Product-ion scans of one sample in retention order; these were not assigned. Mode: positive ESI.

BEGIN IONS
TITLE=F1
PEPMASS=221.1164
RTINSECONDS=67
107.085 306
111.054 625
118.116 166
123.082 155
135.012 356
153.085 222
158.022 385
163.134 712
164.834 254
177.014 515
179.084 410
191.052 657
193.068 297
203.250 999
END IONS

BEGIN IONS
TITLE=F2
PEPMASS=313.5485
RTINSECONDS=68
123.117 396
157.078 282
159.011 230
211.929 327
227.080 439
239.137 248
253.059 412
255.959 356
257.175 383
267.136 999
268.958 268
295.076 521
295.770 261
296.310 311
END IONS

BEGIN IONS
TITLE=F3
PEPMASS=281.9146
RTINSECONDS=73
135.100 105
149.056 139
153.090 103
163.094 67
167.191 61
177.160 67
180.017 999
181.058 117
182.036 55
245.059 66
247.208 380
263.213 105
264.174 126
265.234 487
END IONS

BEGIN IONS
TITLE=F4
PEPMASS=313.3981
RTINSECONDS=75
109.057 434
156.053 412
157.167 409
163.173 487
196.200 505
209.211 385
211.196 521
227.123 992
253.078 664
255.913 749
257.044 446
267.163 999
295.081 503
296.120 554
END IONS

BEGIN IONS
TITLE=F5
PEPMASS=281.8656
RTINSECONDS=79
109.111 109
121.070 96
135.076 122
152.993 120
177.121 123
179.996 999
180.979 99
182.055 216
207.122 91
245.117 92
247.200 961
262.081 98
263.222 236
265.190 606
END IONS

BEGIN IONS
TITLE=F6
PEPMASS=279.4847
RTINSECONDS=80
114.961 66
122.971 68
145.105 80
148.007 79
149.014 175
153.005 161
163.051 121
167.041 61
168.004 66
176.969 73
179.974 999
207.983 72
252.082 64
261.995 63
END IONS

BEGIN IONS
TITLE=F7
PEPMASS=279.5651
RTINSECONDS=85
145.106 68
149.014 114
153.061 180
159.099 98
167.011 90
177.055 71
180.029 999
182.011 112
208.137 78
209.071 99
231.074 75
249.037 62
261.227 74
263.110 82
END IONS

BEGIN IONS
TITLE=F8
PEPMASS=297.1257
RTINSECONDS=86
149.084 65
152.981 55
180.017 526
182.067 65
189.022 53
216.990 51
248.938 58
252.070 60
277.077 116
277.307 74
278.268 88
278.808 53
279.180 380
280.000 999
END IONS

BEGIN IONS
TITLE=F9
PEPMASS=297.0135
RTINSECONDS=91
180.045 458
208.994 90
213.027 150
249.060 342
261.225 105
265.178 104
277.059 180
278.171 187
278.317 164
279.077 506
279.328 139
279.762 211
280.107 999
281.912 114
END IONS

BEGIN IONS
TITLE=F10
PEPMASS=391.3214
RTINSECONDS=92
113.113 50
148.952 999
149.903 62
167.006 168
182.102 78
213.174 47
259.837 48
268.148 116
279.020 281
335.112 120
371.912 100
372.261 45
372.920 59
373.747 51
END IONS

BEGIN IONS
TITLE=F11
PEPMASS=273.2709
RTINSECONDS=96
109.078 383
111.010 93
121.047 73
123.051 76
127.071 70
147.044 79
149.040 127
151.030 75
153.015 173
167.034 420
211.039 90
228.992 999
229.970 72
255.012 162
END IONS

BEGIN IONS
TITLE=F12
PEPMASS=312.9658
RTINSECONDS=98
121.066 460
198.977 409
202.901 490
227.000 498
239.277 429
255.112 467
256.007 999
275.212 442
278.123 455
279.178 513
294.218 507
295.135 961
296.286 479
297.168 508
END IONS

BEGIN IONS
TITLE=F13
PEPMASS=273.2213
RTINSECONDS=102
109.043 374
111.093 87
121.055 129
123.062 108
125.050 85
127.096 83
149.007 92
151.055 134
152.988 260
167.032 502
193.022 73
211.032 113
229.026 999
255.008 231
END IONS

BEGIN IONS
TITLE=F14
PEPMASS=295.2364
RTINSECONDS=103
134.990 278
177.834 335
183.033 999
209.178 331
216.908 445
249.191 668
250.078 411
258.870 464
259.058 270
275.284 443
276.070 307
276.948 822
277.155 411
284.959 394
END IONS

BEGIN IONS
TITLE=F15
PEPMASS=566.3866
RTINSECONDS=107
451.000 834
474.992 306
485.984 440
487.015 329
489.961 300
490.984 999
491.971 220
504.982 816
507.970 591
509.095 253
514.960 351
530.001 345
547.942 776
549.000 340
END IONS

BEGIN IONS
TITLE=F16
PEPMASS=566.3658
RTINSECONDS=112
451.000 748
474.997 499
486.011 331
489.969 308
490.988 999
492.006 241
502.970 265
504.984 899
505.976 278
508.006 573
509.168 242
514.988 290
547.995 950
548.995 491
END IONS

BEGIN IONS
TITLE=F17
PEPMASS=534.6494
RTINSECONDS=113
277.020 999
278.039 147
279.010 697
280.030 52
406.014 14
479.026 43
END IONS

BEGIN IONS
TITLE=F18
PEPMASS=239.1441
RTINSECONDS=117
137.040 64
165.035 488
167.028 12
179.035 879
179.949 28
183.128 20
193.043 680
194.985 472
219.113 25
221.044 999
END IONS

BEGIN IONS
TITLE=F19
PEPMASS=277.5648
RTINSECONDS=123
133.107 23
174.991 24
182.117 109
188.805 32
218.897 47
231.084 44
233.025 999
233.904 110
236.928 21
244.960 41
254.959 23
258.872 114
259.183 55
261.097 57
END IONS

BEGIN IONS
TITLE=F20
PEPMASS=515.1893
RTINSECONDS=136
216.974 129
259.979 141
261.025 999
262.048 163
279.004 149
280.777 63
281.044 110
281.729 69
285.133 53
286.152 52
288.068 83
301.158 470
355.150 53
369.026 56
END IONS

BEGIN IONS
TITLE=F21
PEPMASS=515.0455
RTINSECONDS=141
217.037 251
259.992 117
261.031 999
262.060 111
276.998 138
279.834 105
300.706 152
300.953 226
301.209 198
340.971 179
343.009 205
427.017 637
427.981 352
428.947 590
END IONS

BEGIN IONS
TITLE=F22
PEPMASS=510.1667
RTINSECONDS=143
338.016 186
338.988 277
341.984 258
365.001 202
379.992 999
380.998 416
405.988 449
407.087 213
408.066 184
409.018 432
424.001 724
425.000 535
464.019 293
491.951 539
END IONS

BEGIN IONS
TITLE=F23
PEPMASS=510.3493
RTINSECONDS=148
281.950 226
323.032 245
339.013 255
341.963 308
364.995 206
380.007 999
381.022 576
390.961 254
405.944 575
409.022 687
423.962 345
424.976 506
464.020 244
491.953 519
END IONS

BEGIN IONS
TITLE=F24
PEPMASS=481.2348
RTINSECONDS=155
185.005 197
252.041 193
253.001 170
295.055 99
327.064 462
333.053 106
339.112 162
351.040 135
377.030 98
395.096 999
396.063 288
413.004 208
419.078 169
463.072 181
END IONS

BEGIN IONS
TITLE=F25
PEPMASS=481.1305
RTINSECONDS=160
251.009 526
251.999 242
253.045 131
309.025 148
327.101 688
328.086 177
333.076 134
339.025 132
351.004 115
365.082 158
395.077 999
396.130 252
437.049 222
463.083 255
END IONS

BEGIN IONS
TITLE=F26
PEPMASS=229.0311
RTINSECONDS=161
109.065 346
111.060 158
125.052 567
129.048 387
137.051 159
147.043 291
149.052 343
153.041 277
165.035 243
167.031 979
171.020 326
185.029 173
193.016 235
211.020 999
END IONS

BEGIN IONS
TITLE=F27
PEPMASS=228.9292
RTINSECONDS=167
109.070 283
111.011 221
125.042 598
129.051 567
137.058 196
147.061 283
149.031 274
153.024 261
165.095 311
167.050 983
170.991 417
185.029 254
192.992 250
211.017 999
END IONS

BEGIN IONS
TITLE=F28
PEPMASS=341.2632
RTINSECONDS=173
227.107 383
259.084 365
261.073 421
278.928 331
282.345 636
282.903 999
301.366 299
303.141 349
304.209 378
306.084 308
321.215 360
322.030 864
322.296 435
325.184 563
END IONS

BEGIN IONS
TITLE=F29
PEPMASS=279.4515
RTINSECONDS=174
120.103 108
147.964 94
148.994 84
150.967 68
153.074 213
180.033 999
195.011 121
208.076 262
215.059 66
236.991 83
238.116 63
245.184 71
248.991 61
262.028 89
END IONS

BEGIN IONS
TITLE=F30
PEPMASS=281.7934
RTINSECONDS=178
109.015 99
121.074 107
137.051 79
149.086 81
163.150 88
177.041 101
180.025 999
181.146 114
181.932 142
221.083 97
245.178 103
247.185 920
263.101 152
265.199 486
END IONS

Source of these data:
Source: Fungi
MS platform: amaZon X
Preparation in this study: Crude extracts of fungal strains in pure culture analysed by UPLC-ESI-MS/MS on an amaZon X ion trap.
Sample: method: UPLC-ESI-MS/MS, amaZon X; material: crude extract of pure fungal culture; setting: root endosphere isolate
Title: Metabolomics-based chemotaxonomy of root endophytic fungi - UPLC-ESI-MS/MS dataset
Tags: Endophytes, Fungi
Repository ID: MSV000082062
